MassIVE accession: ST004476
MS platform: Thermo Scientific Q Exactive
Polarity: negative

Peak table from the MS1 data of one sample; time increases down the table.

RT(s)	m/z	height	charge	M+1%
1012	140.963	4.9e4	-	-
1013	372.971	7.0e4	-	-
1013	154.940	6.2e4	-	-
1013	426.889	4.2e4	-	-
1013	141.071	4.2e4	-	-
1014	294.993	1.3e5	-	-
1014	312.891	7.6e4	-	-
1016	92.011	2.1e5	-	-
1016	169.098	1.0e5	-	-
1016	94.991	4.8e4	-	-
1017	141.070	4.6e4	-	-
1018	119.076	3.2e5	-	-
1022	119.076	3.3e5	-	-
1023	276.895	8.3e4	-	-
1023	356.898	5.2e4	-	-
1024	161.045	2.8e5	-	-
1024	208.082	2.5e5	-	-
1024	234.098	2.0e5	-	-
1024	92.011	1.8e5	-	-
1024	169.098	1.6e5	-	-
1024	111.057	1.4e5	-	-
1024	123.036	1.3e5	-	-
1024	220.082	1.3e5	-	-
1024	204.088	1.2e5	-	-
1024	76.012	1.2e5	-	-
1024	143.035	1.1e5	-	-
1024	124.052	1.0e5	-	-
1024	163.080	1.0e5	-	-
1024	160.061	1.0e5	-	-
1024	155.082	9.8e4	-	-
1024	243.098	9.6e4	-	-
1024	165.067	9.5e4	-	-
1024	346.260	9.4e4	-	-
1024	150.056	9.0e4	-	-
1024	132.057	7.9e4	-	-
1024	138.067	6.5e4	-	-
1024	137.072	6.0e4	-	-
1024	168.066	5.8e4	-	-
1024	138.056	5.2e4	-	-
1024	135.056	5.0e4	-	-
1024	152.083	4.9e4	-	-
1024	202.072	4.5e4	-	-
1024	167.082	4.5e4	-	-
1024	157.062	4.5e4	-	-
1024	473.218	4.1e4	-	-
1025	118.994	1.3e5	-	-
1026	97.000	1.2e5	-	-
1026	118.993	3.3e5	-	-
1029	181.091	2.9e5	-	-
1029	92.011	2.4e5	-	-
1029	123.036	2.2e5	-	-
1029	122.025	1.5e5	-	-
1029	120.988	1.3e5	-	-
1029	72.993	1.2e5	-	-
1029	94.991	6.6e4	-	-
1029	148.044	5.7e4	-	-
1029	145.067	5.7e4	-	-
1029	140.963	4.8e4	-	-
1030	121.074	2.1e5	-	-
1030	135.045	1.7e5	-	-
1030	185.093	1.3e5	-	-
1030	171.077	1.1e5	-	-
1030	235.181	1.0e5	-	-
1030	232.082	7.1e4	-	-
1030	151.088	5.7e4	-	-
1030	165.078	5.4e4	-	-
1032	97.000	1.2e5	-	-
1032	155.064	5.9e4	-	-
1032	95.010	4.3e4	-	-
1033	270.935	8.9e4	-	-
1033	270.925	5.8e4	-	-
1033	275.872	5.1e4	-	-
1034	120.041	4.7e4	-	-
1035	141.071	4.7e4	-	-
1036	96.939	1.1e5	-	-
1036	94.951	4.1e4	-	-
1037	195.906	4.2e5	-	-
1038	192.911	1.5e5	-	-
1038	273.883	9.2e4	-	-
1038	119.050	4.4e4	-	-
1039	118.993	2.8e5	-	-
1039	196.902	6.7e4	-	-
1040	196.910	4.3e4	-	-
1040	196.904	5.9e4	-	-
1041	119.077	4.4e5	-	-
1041	97.000	1.1e5	-	-
1041	155.064	6.0e4	-	-
1042	293.176	3.4e5	1	21
1042	269.212	1.9e5	-	-
1042	264.109	8.3e4	-	-
1042	271.228	7.4e4	-	-
1042	224.165	6.5e4	-	-
1042	297.243	6.2e4	-	-
1043	122.025	1.1e5	-	-
1045	96.939	1.2e5	-	-
1045	234.914	1.9e5	-	-
1047	120.041	4.8e4	-	-
1048	119.077	4.0e5	-	-
1048	348.912	1.2e5	-	-
1048	350.860	6.0e4	-	-
1049	330.902	1.3e5	-	-
1050	97.000	1.1e5	-	-
1050	169.098	8.3e4	-	-
1051	264.109	8.9e4	-	-
1051	224.165	8.0e4	-	-
1051	271.228	5.5e4	-	-
1051	95.976	4.4e4	-	-
1051	92.011	1.6e5	-	-
1054	119.077	4.2e5	-	-
1054	121.041	4.1e4	-	-
1056	122.025	1.1e5	-	-
1056	135.045	1.0e5	-	-
1056	119.077	3.9e5	-	-
1057	140.963	5.2e4	-	-
1057	118.993	4.0e5	-	-
1058	96.960	4.2e5	-	-
1058	97.001	9.0e4	-	-
1058	96.939	8.6e4	-	-
1058	154.940	5.9e4	-	-
1058	140.964	4.4e4	-	-
1059	155.064	6.0e4	-	-
1059	141.071	5.0e4	-	-
1059	95.011	4.2e4	-	-
1060	119.077	1.8e5	-	-
1061	122.025	8.7e4	-	-
1062	119.077	4.1e5	-	-
1063	119.077	3.8e5	-	-
1063	260.976	7.2e4	-	-
1064	120.988	7.3e4	-	-
1064	154.939	7.3e4	-	-
1065	94.951	5.8e4	-	-
1065	236.953	2.8e5	-	-
1065	313.931	1.1e5	-	-
1065	196.929	4.6e4	-	-
1066	119.077	4.0e5	-	-
1066	247.990	5.9e4	-	-
1066	135.045	1.1e5	-	-
1066	256.950	4.8e4	-	-
1067	122.025	1.6e5	-	-
1067	158.082	7.6e4	-	-
1067	223.020	6.7e4	-	-
1068	200.943	6.5e4	-	-
1068	141.071	5.2e4	-	-
1068	90.028	1.5e5	-	-
1068	98.967	1.3e5	-	-
1068	94.990	6.9e4	-	-
1068	89.051	4.9e4	-	-
1069	237.950	9.7e4	-	-
1069	119.020	4.4e4	-	-
1071	155.063	7.8e4	-	-
1071	278.920	6.0e4	-	-
1071	135.045	1.1e5	-	-
1072	208.934	7.6e4	-	-
1073	166.984	2.9e5	-	-
1073	130.957	4.3e4	-	-
1074	105.019	5.2e4	-	-
1074	118.993	3.7e5	1	5
1074	123.036	4.7e4	-	-
1075	140.963	4.8e4	-	-
1076	196.994	2.0e5	-	-
1076	173.957	8.9e4	-	-
1076	227.005	8.4e4	-	-
1076	232.925	6.4e4	-	-
1077	138.970	5.7e4	-	-
1078	119.077	3.3e5	1	5
1078	336.898	8.5e4	-	-
1078	174.955	6.4e4	-	-
1078	105.019	5.9e4	-	-
1078	300.968	5.6e4	-	-
1079	91.030	4.4e4	-	-
1080	95.980	3.8e5	-	-
1080	96.977	2.8e5	-	-
1080	154.947	2.0e5	-	-
1080	232.979	1.5e5	-	-
1081	181.009	1.3e5	-	-
1081	276.931	1.2e5	-	-
1081	201.025	1.1e5	-	-
1081	94.951	6.4e4	-	-
1082	95.010	7.6e4	-	-
1082	162.960	6.1e4	-	-
1083	278.000	2.2e5	-	-
1083	155.064	8.5e4	-	-
1083	154.940	7.5e4	-	-
1083	402.359	1.5e5	-	-
1084	118.993	2.4e5	-	-
1086	165.020	6.0e4	-	-
1087	154.939	8.6e4	-	-
1087	94.951	7.1e4	-	-
1087	96.977	2.5e5	-	-
1088	157.976	2.5e5	-	-
1088	165.021	6.6e4	-	-
1089	96.985	6.5e4	-	-
1090	181.947	1.2e5	-	-
1093	154.940	7.5e4	-	-
1093	91.030	4.5e4	-	-
1096	106.986	7.5e4	-	-
1096	165.020	7.2e4	-	-
1097	117.004	5.4e4	-	-
1100	339.927	1.0e5	-	-
1101	165.021	8.5e4	-	-
